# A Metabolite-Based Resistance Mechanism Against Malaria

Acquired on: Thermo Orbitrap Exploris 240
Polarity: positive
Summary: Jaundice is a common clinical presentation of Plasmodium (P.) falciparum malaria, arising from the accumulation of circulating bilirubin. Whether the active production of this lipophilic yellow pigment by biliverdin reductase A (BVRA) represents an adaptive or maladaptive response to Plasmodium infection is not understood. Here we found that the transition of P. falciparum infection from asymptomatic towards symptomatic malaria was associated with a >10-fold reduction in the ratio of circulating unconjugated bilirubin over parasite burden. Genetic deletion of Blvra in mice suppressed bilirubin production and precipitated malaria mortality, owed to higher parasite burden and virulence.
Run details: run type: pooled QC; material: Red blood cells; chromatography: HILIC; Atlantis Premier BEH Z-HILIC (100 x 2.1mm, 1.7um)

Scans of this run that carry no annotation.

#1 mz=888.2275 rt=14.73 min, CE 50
110.071; 100%
125.648; 46%
129.103; 42%

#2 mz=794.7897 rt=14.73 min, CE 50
110.071; 100%
124.957; 65%
139.899; 57%
683.014; 65%

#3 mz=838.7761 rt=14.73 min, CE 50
110.072; 100%
277.998; 92%
292.861; 91%
656.173; 89%

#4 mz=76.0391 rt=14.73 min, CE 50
48.089; 100%
51.505; 97%

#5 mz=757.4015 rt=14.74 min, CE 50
508.536; 72%
554.165; 74%
654.365; 100%
732.425; 69%

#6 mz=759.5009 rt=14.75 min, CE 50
490.237; 94%
702.226; 100%
744.635; 99%

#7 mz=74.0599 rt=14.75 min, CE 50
46.065; 100%
74.060; 9%

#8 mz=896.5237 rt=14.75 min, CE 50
424.198; 83%
462.289; 90%
846.896; 100%

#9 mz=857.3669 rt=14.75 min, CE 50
521.263; 100%

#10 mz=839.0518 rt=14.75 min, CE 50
110.072; 100%
129.102; 87%
172.930; 94%
719.284; 83%

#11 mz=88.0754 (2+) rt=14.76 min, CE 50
43.018; 26%
70.065; 43%
88.076; 100%
92.925; 8%
96.123; 9%
132.730; 9%
139.040; 9%
155.522; 8%
174.574; 9%

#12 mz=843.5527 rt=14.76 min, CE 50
843.671; 75%
844.003; 100%
1068.553; 73%
1219.635; 80%

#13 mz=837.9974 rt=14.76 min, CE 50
771.103; 100%

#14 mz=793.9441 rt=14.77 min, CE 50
228.436; 100%
277.225; 69%

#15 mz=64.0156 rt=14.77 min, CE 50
44.069; 93%
49.666; 82%
54.567; 92%
55.429; 100%

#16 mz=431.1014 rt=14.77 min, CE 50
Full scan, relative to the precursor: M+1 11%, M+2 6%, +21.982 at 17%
62.005; 32%
84.045; 70%
126.034; 63%
130.050; 58%
143.000; 31%
177.033; 100%
202.143; 34%
231.043; 81%
302.058; 33%
302.969; 34%

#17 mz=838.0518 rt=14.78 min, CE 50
103.932; 74%
110.072; 100%
110.826; 90%
296.251; 85%

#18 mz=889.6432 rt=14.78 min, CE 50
424.654; 96%
438.960; 100%
454.509; 85%
572.216; 87%
616.585; 99%
640.791; 92%
699.983; 94%
713.269; 91%
778.227; 91%
801.063; 91%

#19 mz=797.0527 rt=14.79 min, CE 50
453.211; 42%
553.309; 58%
637.320; 33%
654.359; 100%
699.891; 31%
741.724; 33%
749.440; 31%
756.670; 33%
767.446; 96%
768.448; 36%

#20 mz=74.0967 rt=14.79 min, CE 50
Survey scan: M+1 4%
46.065; 12%
56.049; 1%
74.096; 100%

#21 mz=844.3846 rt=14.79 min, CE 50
1122.077; 100%
1243.938; 85%
3780.182; 96%
3994.154; 86%

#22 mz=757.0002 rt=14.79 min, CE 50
654.358; 100%
720.380; 85%

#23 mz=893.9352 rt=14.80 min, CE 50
893.592; 100%
896.496; 72%
1035.700; 73%
1037.069; 79%
1665.393; 67%
2908.924; 79%
4043.566; 88%
4672.568; 81%

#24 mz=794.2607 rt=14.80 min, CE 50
120.964; 91%
245.726; 78%
435.304; 92%
594.788; 100%

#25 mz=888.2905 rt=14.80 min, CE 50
93.365; 77%
106.920; 79%
110.072; 100%
251.631; 87%

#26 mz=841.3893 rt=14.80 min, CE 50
546.255; 30%
553.310; 59%
654.358; 100%
655.358; 41%
693.370; 29%
767.451; 94%
768.450; 48%
772.435; 55%
813.438; 29%
831.463; 26%

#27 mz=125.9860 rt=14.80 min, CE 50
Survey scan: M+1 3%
59.850; 38%
75.330; 41%
77.806; 45%
84.960; 54%
91.582; 36%
108.044; 100%
112.175; 34%

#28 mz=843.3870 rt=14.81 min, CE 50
654.346; 100%

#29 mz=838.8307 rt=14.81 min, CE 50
95.299; 93%
95.668; 75%
101.785; 71%
111.508; 74%
228.432; 100%

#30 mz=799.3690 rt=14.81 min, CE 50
660.236; 89%
799.380; 100%

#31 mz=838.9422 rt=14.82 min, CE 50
110.071; 100%
131.024; 63%
243.015; 65%
378.222; 67%

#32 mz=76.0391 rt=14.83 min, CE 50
46.875; 62%
52.640; 59%
70.008; 62%
76.040; 100%

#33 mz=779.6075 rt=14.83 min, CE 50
795.675; 89%
1827.292; 91%
2112.577; 89%
5181.037; 100%

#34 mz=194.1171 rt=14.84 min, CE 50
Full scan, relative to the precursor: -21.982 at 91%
58.065; 22%
107.049; 25%
135.044; 100%
194.118; 58%

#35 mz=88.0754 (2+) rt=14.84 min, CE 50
40.977; 8%
43.018; 24%
47.201; 9%
48.501; 10%
50.648; 10%
52.837; 9%
69.939; 10%
70.065; 50%
88.075; 100%
137.176; 9%

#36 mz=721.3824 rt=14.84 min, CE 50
625.794; 85%
654.351; 100%
684.377; 85%
693.356; 83%

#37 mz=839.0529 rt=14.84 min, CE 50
110.071; 100%
112.815; 45%
130.050; 42%
479.218; 46%

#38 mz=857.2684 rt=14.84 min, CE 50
419.328; 85%
437.806; 85%
468.626; 86%
479.703; 93%
491.327; 88%
559.616; 100%
611.212; 90%
663.061; 86%
740.591; 89%
796.223; 84%

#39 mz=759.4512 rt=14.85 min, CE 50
854.983; 79%
5037.712; 100%

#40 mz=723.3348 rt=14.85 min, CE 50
84.081; 66%
86.097; 68%
89.051; 25%
110.072; 100%
288.124; 26%

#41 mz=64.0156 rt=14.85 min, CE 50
40.768; 81%
41.233; 100%
52.794; 82%

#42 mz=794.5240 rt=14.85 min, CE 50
112.082; 88%
126.114; 99%
351.399; 88%
632.226; 100%

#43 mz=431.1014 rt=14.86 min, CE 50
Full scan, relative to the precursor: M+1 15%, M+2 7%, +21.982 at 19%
81.020; 84%
231.043; 100%
233.121; 81%
239.792; 85%

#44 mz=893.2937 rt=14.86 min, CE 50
403.031; 81%
816.739; 100%

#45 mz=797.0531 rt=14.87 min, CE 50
445.208; 29%
467.183; 47%
494.260; 28%
524.248; 37%
553.303; 52%
637.317; 34%
654.362; 83%
655.361; 63%
767.454; 100%
772.419; 52%

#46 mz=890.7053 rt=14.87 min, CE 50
467.188; 39%
553.312; 33%
554.286; 29%
654.358; 100%
655.361; 33%
749.443; 31%
767.446; 90%
768.440; 35%
772.423; 34%
866.507; 52%

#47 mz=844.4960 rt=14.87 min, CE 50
649.686; 100%

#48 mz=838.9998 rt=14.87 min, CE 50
110.071; 100%
163.845; 52%
431.675; 51%
733.506; 62%

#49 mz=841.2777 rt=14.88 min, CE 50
467.189; 26%
524.243; 30%
553.312; 44%
637.339; 40%
654.356; 100%
655.361; 37%
656.366; 37%
728.910; 34%
767.443; 85%
768.445; 27%

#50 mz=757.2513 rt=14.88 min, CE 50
632.088; 70%
654.361; 100%

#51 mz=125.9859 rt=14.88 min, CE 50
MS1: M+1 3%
57.560; 32%
84.960; 58%
108.045; 100%
109.492; 28%
113.331; 31%
117.247; 35%

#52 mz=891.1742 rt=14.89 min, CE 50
553.310; 56%
612.378; 28%
654.359; 98%
656.363; 35%
767.442; 100%
768.446; 40%
772.932; 28%
813.408; 34%
866.509; 30%
867.504; 34%

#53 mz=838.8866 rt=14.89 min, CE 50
94.161; 81%
101.005; 80%
396.956; 86%
429.790; 100%

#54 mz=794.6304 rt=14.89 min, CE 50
107.971; 100%
165.024; 90%
189.098; 97%
234.971; 87%
241.928; 93%
304.107; 100%
371.226; 90%
505.883; 90%
526.591; 94%
693.161; 89%

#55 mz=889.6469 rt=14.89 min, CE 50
93.045; 12%
110.071; 100%
120.081; 21%
129.102; 28%

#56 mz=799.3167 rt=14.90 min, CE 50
481.111; 95%
502.188; 100%

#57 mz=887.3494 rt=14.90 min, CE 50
447.069; 100%
581.557; 97%

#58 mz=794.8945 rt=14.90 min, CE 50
104.200; 67%
149.280; 64%
167.846; 75%
228.433; 100%
263.805; 82%
771.203; 69%

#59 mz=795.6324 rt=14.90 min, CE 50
228.424; 100%
232.274; 75%

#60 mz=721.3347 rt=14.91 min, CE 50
482.967; 95%
559.580; 97%
615.941; 100%

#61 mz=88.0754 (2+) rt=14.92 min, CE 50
43.018; 25%
49.633; 11%
56.688; 10%
67.304; 10%
70.065; 81%
88.075; 100%
92.921; 12%
112.861; 10%
148.082; 10%
150.207; 11%

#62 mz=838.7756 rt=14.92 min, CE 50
110.071; 100%
113.802; 47%
125.423; 29%
137.408; 31%
202.616; 29%
228.415; 34%
412.077; 31%
473.207; 29%

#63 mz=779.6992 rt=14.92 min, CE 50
505.966; 100%

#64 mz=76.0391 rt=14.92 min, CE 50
48.876; 54%
56.114; 51%
76.040; 100%

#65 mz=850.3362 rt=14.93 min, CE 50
553.459; 100%
679.810; 95%

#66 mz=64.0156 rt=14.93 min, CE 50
43.276; 85%
53.254; 81%
54.309; 100%

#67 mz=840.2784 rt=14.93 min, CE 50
725.621; 75%
749.892; 100%

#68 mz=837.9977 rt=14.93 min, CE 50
110.071; 84%
123.730; 76%
136.075; 80%
209.361; 62%
228.430; 100%
260.594; 63%
282.024; 65%

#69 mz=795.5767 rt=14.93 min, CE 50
110.072; 100%
133.405; 59%
228.421; 70%
341.723; 63%
490.025; 59%

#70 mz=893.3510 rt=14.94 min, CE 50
767.437; 100%
831.816; 69%

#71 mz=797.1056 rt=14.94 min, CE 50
553.310; 51%
587.314; 29%
654.356; 74%
655.358; 31%
750.433; 30%
767.441; 100%
768.437; 45%
772.419; 47%
774.202; 33%
791.422; 37%

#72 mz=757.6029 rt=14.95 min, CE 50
767.428; 100%
799.471; 91%

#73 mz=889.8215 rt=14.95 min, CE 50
849.460; 100%

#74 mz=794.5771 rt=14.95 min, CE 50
428.464; 100%
770.440; 96%

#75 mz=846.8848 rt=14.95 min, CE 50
678.629; 100%

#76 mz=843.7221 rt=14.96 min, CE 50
1332.969; 75%
5185.508; 100%

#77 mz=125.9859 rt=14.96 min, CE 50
99.933; 40%
100.983; 40%
108.045; 100%

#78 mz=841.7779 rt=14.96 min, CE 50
467.185; 31%
524.247; 44%
654.360; 100%
655.364; 35%
693.377; 33%
767.450; 96%
768.446; 52%
772.420; 54%
772.919; 39%
820.476; 33%

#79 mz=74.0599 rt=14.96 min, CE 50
46.065; 100%
74.060; 11%

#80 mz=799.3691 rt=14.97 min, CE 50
654.358; 100%

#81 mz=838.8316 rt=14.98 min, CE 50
110.071; 100%
114.154; 50%
129.103; 50%
314.352; 50%
435.196; 49%

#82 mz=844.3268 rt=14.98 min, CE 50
697.291; 89%
778.705; 100%

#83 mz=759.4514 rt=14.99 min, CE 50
402.928; 76%
473.952; 79%
499.986; 85%
513.362; 77%
514.779; 82%
541.118; 100%
541.804; 78%
555.956; 77%
637.736; 86%
660.944; 77%

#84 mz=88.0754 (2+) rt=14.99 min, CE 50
43.018; 18%
43.443; 9%
70.065; 59%
83.561; 10%
88.076; 100%
109.965; 10%
121.177; 9%
126.669; 10%
142.970; 9%
170.868; 10%

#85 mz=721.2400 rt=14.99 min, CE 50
2010.309; 100%
2705.031; 83%

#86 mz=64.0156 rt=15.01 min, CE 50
41.205; 95%
44.787; 100%
50.266; 81%
59.702; 77%
61.138; 87%

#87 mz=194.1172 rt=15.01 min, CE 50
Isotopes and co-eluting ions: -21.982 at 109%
58.065; 38%
107.049; 33%
123.095; 17%
135.044; 100%
194.118; 75%

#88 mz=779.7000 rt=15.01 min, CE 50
492.877; 100%

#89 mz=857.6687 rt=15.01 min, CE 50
815.580; 100%

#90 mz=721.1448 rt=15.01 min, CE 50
436.845; 60%
719.287; 100%

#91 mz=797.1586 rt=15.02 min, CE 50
467.190; 31%
553.307; 55%
637.336; 35%
654.361; 100%
655.359; 52%
693.372; 33%
728.407; 31%
736.392; 36%
767.445; 98%
772.927; 30%

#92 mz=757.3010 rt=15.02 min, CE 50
473.305; 71%
654.357; 100%

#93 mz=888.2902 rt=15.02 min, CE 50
110.072; 100%
120.081; 60%
132.151; 41%
169.065; 42%
243.736; 45%
362.285; 51%
422.213; 46%
448.941; 50%
819.209; 57%

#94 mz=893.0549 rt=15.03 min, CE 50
590.844; 75%
715.710; 100%

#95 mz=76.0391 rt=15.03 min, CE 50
43.204; 100%

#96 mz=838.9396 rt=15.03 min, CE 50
110.071; 100%
161.055; 61%
369.786; 66%
473.055; 68%
559.941; 75%

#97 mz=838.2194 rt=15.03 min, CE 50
99.089; 68%
110.071; 100%
286.747; 68%
349.891; 61%
401.977; 63%
431.480; 70%

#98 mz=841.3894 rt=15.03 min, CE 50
467.191; 44%
553.311; 47%
637.337; 26%
654.356; 100%
655.361; 42%
693.374; 26%
767.441; 99%
768.445; 50%
772.416; 27%
820.487; 40%

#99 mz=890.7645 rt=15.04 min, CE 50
412.218; 29%
538.225; 28%
553.309; 57%
654.357; 100%
655.367; 26%
693.385; 28%
767.445; 95%
768.446; 46%
813.420; 29%
866.511; 49%

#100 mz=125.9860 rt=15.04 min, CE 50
84.960; 60%
108.045; 100%
111.215; 37%
